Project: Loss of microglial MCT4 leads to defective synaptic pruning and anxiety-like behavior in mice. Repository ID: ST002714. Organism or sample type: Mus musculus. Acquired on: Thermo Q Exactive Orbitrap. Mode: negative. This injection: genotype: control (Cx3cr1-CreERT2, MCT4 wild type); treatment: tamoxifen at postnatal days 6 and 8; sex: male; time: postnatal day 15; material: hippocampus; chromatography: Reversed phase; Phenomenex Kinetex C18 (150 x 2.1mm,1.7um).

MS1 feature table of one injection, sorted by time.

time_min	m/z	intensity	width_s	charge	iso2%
2.31	375.273	9.1e3	20	-	-
2.31	614.358	7.0e3	13	-	-
2.31	379.244	5.0e3	18	-	-
2.31	521.219	4.7e3	8	-	-
2.31	375.261	4.4e3	7	-	-
2.31	509.260	3.9e3	15	-	-
2.32	297.047	6.3e4	1	-	-
2.32	299.259	1.1e4	4	-	-
2.32	389.253	5.3e3	15	-	-
2.32	93.044	3.7e3	4	-	-
2.33	210.078	1.0e4	16	-	-
2.33	155.022	5.4e3	18	-	-
2.33	266.116	5.1e3	13	-	-
2.33	164.082	4.7e3	5	-	-
2.33	174.066	4.6e3	5	-	-
2.33	375.313	7.0e3	16	-	-
2.33	611.329	6.9e3	22	-	-
2.33	115.075	5.6e3	5	-	-
2.33	740.517	4.3e3	9	-	-
2.34	375.318	8.8e3	62	-	-
2.35	373.277	1.0e4	29	-	-
2.37	470.260	5.3e4	19	1	-
2.37	225.185	4.5e4	3	-	-
2.37	449.294	2.3e4	25	-	-
2.37	769.502	2.1e4	3	1	-
2.37	137.891	1.9e4	5	-	-
2.37	622.541	1.4e4	9	1	-
2.37	795.518	1.2e4	3	-	-
2.37	363.184	1.1e4	12	-	-
2.37	180.032	1.1e4	4	-	-
2.37	540.330	9.9e3	24	-	-
2.37	598.497	9.4e3	6	1	-
2.37	378.293	9.2e3	37	-	-
2.37	429.213	7.9e3	7	-	-
2.37	241.108	6.9e3	51	-	-
2.37	390.277	6.9e3	26	-	-
2.37	207.042	5.8e3	6	-	-
2.37	132.867	5.7e3	4	-	-
2.37	678.552	4.7e3	8	-	-
2.37	191.093	4.4e3	5	-	-
2.37	787.510	4.4e3	10	-	-
2.37	105.008	4.3e3	5	-	-
2.37	273.134	4.2e3	4	-	-
2.37	580.359	4.0e3	13	-	-
2.37	113.034	3.8e3	8	-	-
2.37	140.009	3.4e3	5	-	-
2.38	103.016	1.9e4	3	-	-
2.38	156.055	1.1e4	17	-	-
2.38	390.338	6.7e3	5	-	-
2.38	197.046	5.3e3	6	-	-
2.38	100.002	5.2e3	21	-	-
2.38	133.027	4.6e3	4	-	-
2.38	154.040	4.2e3	4	-	-
2.38	128.011	1.5e4	3	-	-
2.38	166.015	1.1e4	15	-	-
2.38	210.041	6.4e3	4	-	-
2.38	145.027	5.4e3	4	-	-
2.38	165.019	5.2e3	11	-	-
2.38	211.037	4.9e3	4	-	-
2.38	160.038	4.9e3	5	-	-
2.38	121.022	4.7e3	5	-	-
2.38	221.057	4.0e3	4	-	-
2.39	239.059	3.9e4	2	-	-
2.39	121.028	2.1e4	3	-	-
2.39	165.040	1.6e4	3	-	-
2.41	204.052	4.4e3	4	-	-
2.41	156.019	4.0e3	3	-	-
2.43	108.019	7.8e4	3	-	-
2.43	93.008	6.4e4	3	-	-
2.43	213.185	3.1e4	2	-	-
2.43	94.003	2.6e4	3	-	-
2.43	297.243	1.8e4	8	-	-
2.43	128.011	1.0e4	3	-	-
2.43	87.044	3.7e3	5	-	-
2.44	80.000	2.4e4	3	-	-
2.44	103.016	1.5e4	3	-	-
2.45	251.201	4.9e4	2	-	-
2.45	437.290	3.1e4	3	1	-
2.45	552.273	3.0e4	4	1	-
2.45	423.271	1.1e4	22	-	-
2.46	363.209	9.4e4	2	-	-
2.46	659.533	1.7e4	2	-	-
2.46	226.996	5.5e3	5	-	-
2.46	389.253	5.3e3	18	-	-
2.46	530.301	5.2e3	10	-	-
2.46	116.932	4.1e3	11	-	-
2.46	792.552	4.0e3	3	-	-
2.46	375.325	3.3e3	4	-	-
2.47	277.217	8.2e4	2	1	-
2.47	171.102	3.5e4	2	-	-
2.47	389.330	2.9e4	48	-	-
2.47	124.006	1.9e4	26	-	-
2.47	157.122	1.6e4	4	-	-
2.47	161.912	8.1e3	12	-	-
2.47	775.547	8.0e3	19	-	-
2.47	612.385	5.9e3	27	-	-
2.47	429.213	5.5e3	18	-	-
2.48	239.201	3.5e4	2	-	-
2.48	480.309	1.4e4	15	-	-
2.48	521.390	6.6e3	28	-	-
2.48	425.267	3.9e3	6	-	-
2.49	554.346	2.1e4	20	1	-
2.49	597.368	5.3e3	36	-	-
2.49	97.064	4.8e3	13	-	-
2.49	521.219	4.7e3	7	-	-
2.49	99.044	4.2e3	6	-	-
2.49	345.155	3.4e3	2	-	-
2.50	764.523	4.8e4	35	1	-
2.50	387.293	3.7e4	52	-	-
2.50	500.278	2.8e4	4	1	-
2.50	738.508	2.7e4	21	1	16
2.50	66.008	2.5e4	3	-	-
2.50	403.324	1.9e4	52	-	-
2.50	157.086	1.6e4	2	-	-
2.50	451.291	7.9e3	31	-	-
2.50	171.138	7.6e3	5	-	-
2.50	481.301	6.2e3	31	-	-
2.50	525.201	6.0e3	4	-	-
2.50	201.088	5.9e3	8	-	-
2.50	98.396	5.4e3	3	-	-
2.50	148.014	5.3e3	4	-	-
2.50	213.076	5.1e3	27	-	-
2.50	213.015	5.1e3	5	-	-
2.50	115.002	4.7e3	6	-	-
2.50	393.286	4.6e3	6	-	-
2.50	169.086	4.5e3	5	-	-
2.50	315.145	4.5e3	5	-	-
2.50	156.990	4.5e3	22	-	-
2.50	743.542	4.5e3	5	-	-
2.50	187.073	4.1e3	5	-	-
2.50	891.594	4.0e3	4	-	-
2.50	197.082	4.0e3	6	-	-
2.50	424.273	3.7e3	4	-	-
2.50	393.296	3.5e3	3	-	-
2.50	243.087	3.4e3	6	-	-
2.50	121.028	3.6e4	10	-	-
2.50	96.055	1.5e4	3	-	-
2.50	465.306	1.5e4	43	-	-
2.50	527.253	6.9e3	15	-	-
2.50	282.252	5.7e3	40	-	-
2.50	116.971	4.1e3	5	-	-
2.50	585.528	3.9e3	6	-	-
2.50	389.357	3.9e3	5	-	-
2.50	227.092	3.9e3	9	-	-
2.50	111.007	3.7e3	9	-	-
2.50	155.070	3.7e3	13	-	-
2.50	287.113	3.4e3	4	-	-
2.50	375.261	3.1e3	3	-	-
2.51	140.024	8.9e3	4	-	-
2.51	212.057	5.2e3	13	-	-
2.51	213.149	2.9e3	3	-	-
2.52	183.041	5.2e3	4	-	-
2.52	804.575	3.7e3	5	-	-
2.52	845.609	3.4e3	5	-	-
2.52	148.033	3.4e3	4	-	-
2.52	190.036	3.1e3	4	-	-
2.53	524.278	4.5e4	4	1	-
2.53	169.015	6.3e3	4	-	-
2.53	129.032	6.3e3	6	-	-
2.53	131.043	6.1e3	8	-	-
2.53	181.051	4.7e3	3	-	-
2.53	271.119	4.6e3	8	-	-
2.53	189.041	3.6e3	2	-	-
2.53	468.233	3.1e3	4	-	-
2.54	528.272	1.9e4	3	-	-
2.54	890.591	7.4e3	20	-	-
2.54	884.537	4.6e3	8	-	-
2.54	172.957	4.1e3	6	-	-
2.56	119.047	3.9e3	4	-	-
2.56	399.220	5.5e4	2	1	-
2.56	557.496	4.5e4	2	-	-
2.56	711.505	2.2e4	2	-	-
2.56	229.108	4.9e3	29	-	-
2.57	389.098	3.5e3	4	-	-
2.58	329.248	6.3e4	2	-	-
2.59	147.030	8.4e4	5	-	-
2.59	100.998	3.0e4	5	-	-
2.59	80.000	2.5e4	4	-	-
2.59	170.046	2.3e4	13	-	-
2.59	163.025	1.5e4	5	-	-
2.59	138.029	1.5e4	14	-	-
2.59	146.023	6.2e3	4	-	-
2.59	195.041	6.0e3	8	-	-
2.59	93.044	3.7e3	6	-	-
2.60	135.893	6.4e4	7	-	-
2.60	132.899	2.6e4	10	-	-
2.60	811.510	7.0e3	12	-	-
2.60	276.029	6.9e3	14	-	-
2.60	160.934	6.0e3	11	-	-
2.60	701.539	5.7e3	3	-	-
2.60	330.291	5.3e3	9	-	-
2.60	125.023	5.2e3	9	-	-
2.60	485.271	5.0e3	7	-	-
2.60	743.542	4.9e3	21	-	-
2.60	841.534	4.9e3	20	-	-
2.60	226.996	4.7e3	11	-	-
2.60	315.145	4.6e3	15	-	-
2.60	723.516	4.5e3	12	-	-
2.60	845.609	4.4e3	6	-	-
2.60	134.058	4.2e3	13	-	-
